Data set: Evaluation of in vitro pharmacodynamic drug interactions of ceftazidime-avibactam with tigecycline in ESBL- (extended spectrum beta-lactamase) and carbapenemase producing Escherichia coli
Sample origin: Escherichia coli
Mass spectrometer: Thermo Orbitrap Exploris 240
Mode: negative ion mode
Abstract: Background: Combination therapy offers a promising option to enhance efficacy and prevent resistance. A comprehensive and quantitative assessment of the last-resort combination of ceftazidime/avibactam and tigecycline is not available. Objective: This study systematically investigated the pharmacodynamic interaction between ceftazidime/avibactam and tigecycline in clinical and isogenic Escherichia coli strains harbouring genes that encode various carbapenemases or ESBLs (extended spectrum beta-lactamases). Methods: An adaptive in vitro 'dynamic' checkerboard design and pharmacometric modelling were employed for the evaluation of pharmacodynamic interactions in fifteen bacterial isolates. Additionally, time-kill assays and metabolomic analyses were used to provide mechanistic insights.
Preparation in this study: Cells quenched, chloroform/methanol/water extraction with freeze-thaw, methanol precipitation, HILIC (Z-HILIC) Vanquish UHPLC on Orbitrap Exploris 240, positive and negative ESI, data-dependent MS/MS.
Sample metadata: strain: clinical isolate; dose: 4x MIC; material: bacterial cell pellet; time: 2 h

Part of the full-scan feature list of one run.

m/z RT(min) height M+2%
171.8745 11.33 1.1e5 -
208.9348 11.34 1.8e5 -
237.9530 11.34 8.4e4 -
146.9661 11.35 9.6e5 -
272.8834 11.35 2.4e5 -
235.9538 11.35 9.4e4 -
134.8949 11.36 1.1e6 -
225.7961 11.37 1.1e5 -
245.0601 11.37 1.0e5 -
123.9022 11.40 6.0e5 -
155.0019 11.40 5.5e5 -
221.8007 11.40 1.7e5 -
179.0383 11.40 1.7e5 -
132.9004 11.41 1.0e5 -
73.5675 11.41 9.3e4 -
134.8948 11.42 2.1e6 -
136.8918 11.42 6.8e5 -
135.8950 11.42 2.3e5 -
231.0236 11.42 1.5e5 -
83.0252 11.43 4.2e5 -
136.8634 11.43 2.2e5 -
744.1050 11.43 1.7e5 -
158.9393 11.44 5.7e5 -
662.6033 11.44 2.9e5 -
73.5677 11.45 2.6e5 -
406.0024 11.45 2.3e5 -
309.0401 11.45 1.6e5 -
306.0404 11.46 2.7e5 -
73.0296 11.47 4.3e5 -
165.9603 11.47 3.1e5 -
404.5539 11.47 1.5e5 -
457.1056 11.47 1.2e5 -
102.0562 11.48 1.1e6 -
809.1546 11.48 3.6e5 10
735.1100 11.48 2.9e5 -
831.1370 11.48 1.7e5 -
414.5474 11.48 1.5e5 -
814.1715 11.48 1.2e5 -
106.0412 11.49 3.1e5 -
246.9713 11.49 2.3e5 -
173.0447 11.49 1.7e5 -
757.0920 11.49 1.1e5 -
217.0831 11.49 8.6e4 -
128.0355 11.50 2.1e6 2
133.0523 11.50 8.6e5 -
150.0594 11.50 8.5e5 -
808.1182 11.50 4.2e5 7
746.1010 11.50 2.5e5 -
336.0721 11.50 2.1e5 -
152.0599 11.50 1.6e5 -
243.9768 11.50 1.4e5 -
168.0280 11.51 6.3e5 -
106.0696 11.51 4.9e5 -
331.0553 11.51 3.8e5 10
191.0199 11.51 3.8e5 -
227.9608 11.51 2.6e5 -
147.0431 11.51 2.3e5 -
181.9765 11.51 1.2e5 -
205.9949 11.51 1.2e5 -
363.0558 11.51 9.8e4 -
830.1003 11.51 9.7e4 -
188.9845 11.51 8.5e4 -
61.0182 11.52 2.1e6 -
315.0812 11.52 1.4e6 -
320.0980 11.52 6.7e5 -
187.9844 11.52 5.7e5 -
201.9815 11.52 4.7e5 -
136.0438 11.52 4.1e5 -
337.0634 11.52 3.5e5 -
184.9710 11.52 2.9e5 9
353.0375 11.52 2.6e5 -
100.9337 11.52 2.5e5 -
342.0802 11.52 2.0e5 -
228.0491 11.52 1.9e5 -
325.1148 11.52 9.5e4 -
250.9881 11.53 5.5e5 -
358.0543 11.53 1.4e5 -
98.0248 11.54 7.0e5 -
133.0144 11.54 2.7e5 -
359.0455 11.54 1.1e5 -
218.0671 11.54 1.0e5 -
375.0193 11.54 9.0e4 -
245.1144 11.55 2.4e5 -
163.0402 11.56 4.6e5 -
180.9909 11.56 2.7e5 -
106.0412 11.56 2.6e5 -
102.0383 11.56 1.7e5 -
181.0508 11.56 1.7e5 -
218.9423 11.56 1.6e5 -
133.9919 11.56 8.7e4 -
305.0789 11.57 3.0e5 -
231.0236 11.57 1.4e5 -
91.0554 11.57 1.3e5 -
123.9022 11.58 6.0e5 -
165.0195 11.58 3.9e5 -
178.8406 11.58 8.5e4 -
178.8432 11.59 1.0e5 -
136.8919 11.60 7.4e5 -
91.0505 11.60 2.3e5 -
137.8920 11.60 8.9e4 -
235.9691 11.61 2.2e5 -
132.9004 11.61 1.2e5 -
176.8435 11.61 1.0e5 -
260.0077 11.61 8.5e4 -
61.0183 11.62 2.0e6 -
136.8918 11.62 7.6e5 -
295.0767 11.62 4.1e5 -
132.0304 11.62 4.0e5 -
237.9530 11.63 1.3e5 -
274.1047 11.63 8.4e4 -
221.0214 11.66 3.7e5 -
83.0252 11.67 3.8e5 -
116.9288 11.69 7.5e5 -
146.9661 11.69 3.5e5 -
61.0182 11.70 1.9e6 -
156.9910 11.72 4.6e5 -
251.9847 11.72 1.9e5 -
231.0988 11.73 2.1e6 1
243.0625 11.73 8.5e4 -
61.0182 11.74 1.9e6 -
221.8007 11.75 1.8e5 -
218.0672 11.75 8.8e4 -
179.0383 11.76 1.6e5 -
61.0182 11.78 1.9e6 -
123.9022 11.78 5.1e5 -
73.0296 11.78 4.2e5 -
116.9287 11.79 7.9e5 -
188.0567 11.81 1.3e5 -
117.0195 11.83 1.1e6 -
123.9022 11.83 5.0e5 -
172.9581 11.83 2.2e5 -
60.0174 11.84 2.2e6 -
174.0410 11.84 1.6e6 -
83.0252 11.84 4.3e5 -
160.0617 11.86 1.1e5 -
73.0296 11.88 1.5e6 -
225.7960 11.88 1.1e5 -
61.0181 11.90 2.0e6 -
145.0508 11.90 1.1e5 -
117.0163 11.91 1.2e5 -
117.0160 11.92 1.7e5 -
61.0182 11.93 1.9e6 -
146.9661 11.94 1.5e6 -
123.9022 11.94 5.4e5 -
221.0045 11.95 9.1e4 -
106.0412 11.97 3.4e5 -
217.9448 11.97 1.2e5 -
61.0181 11.98 2.0e6 -
201.9971 11.98 7.7e5 -
279.0099 11.98 1.2e5 -
257.0280 11.99 5.6e5 -
316.9658 11.99 9.5e4 -
300.9919 11.99 9.3e4 -
294.9839 11.99 8.9e4 -
216.9447 12.00 1.1e6 2
99.0089 12.00 9.4e5 -
171.0066 12.00 5.5e5 -
273.0020 12.00 1.4e5 -
199.0226 12.00 1.3e5 -
146.9661 12.01 1.3e6 -
401.0163 12.04 2.8e5 -
106.0412 12.04 1.4e5 -
116.9287 12.05 8.3e5 -
229.0120 12.05 2.1e5 -
313.9312 12.05 1.0e5 -
101.0245 12.06 1.2e6 -
347.0404 12.08 5.5e5 -
229.9920 12.08 1.3e5 -
227.9370 12.09 4.0e5 -
200.9499 12.09 3.1e5 -
168.9910 12.09 1.2e5 -
303.0357 12.09 9.5e4 -
355.9484 12.09 9.3e4 -
134.8948 12.10 2.2e6 -
628.0562 12.10 6.4e5 4
302.5338 12.10 5.2e5 -
244.9397 12.10 3.8e5 -
644.0300 12.10 2.0e5 -
67.3423 12.10 1.5e5 -
132.9004 12.10 1.1e5 -
61.0182 12.11 2.0e6 -
158.9393 12.11 5.0e5 -
117.9288 12.11 1.1e5 -
636.0433 12.11 1.0e5 -
236.9530 12.12 8.7e5 -
155.0019 12.12 6.2e5 -
170.8335 12.12 1.7e5 -
168.8365 12.12 1.4e5 -
116.9287 12.13 9.8e5 -
156.9910 12.13 4.5e5 -
208.9348 12.13 2.6e5 -
136.8634 12.13 1.8e5 -
172.8302 12.13 8.8e4 -
235.9537 12.15 1.1e5 -
210.9318 12.15 1.0e5 -
313.9312 12.16 1.2e5 -
232.9248 12.16 8.4e4 -
131.0351 12.18 2.1e5 -
196.9945 12.18 1.2e5 -
306.0499 12.19 2.9e5 -
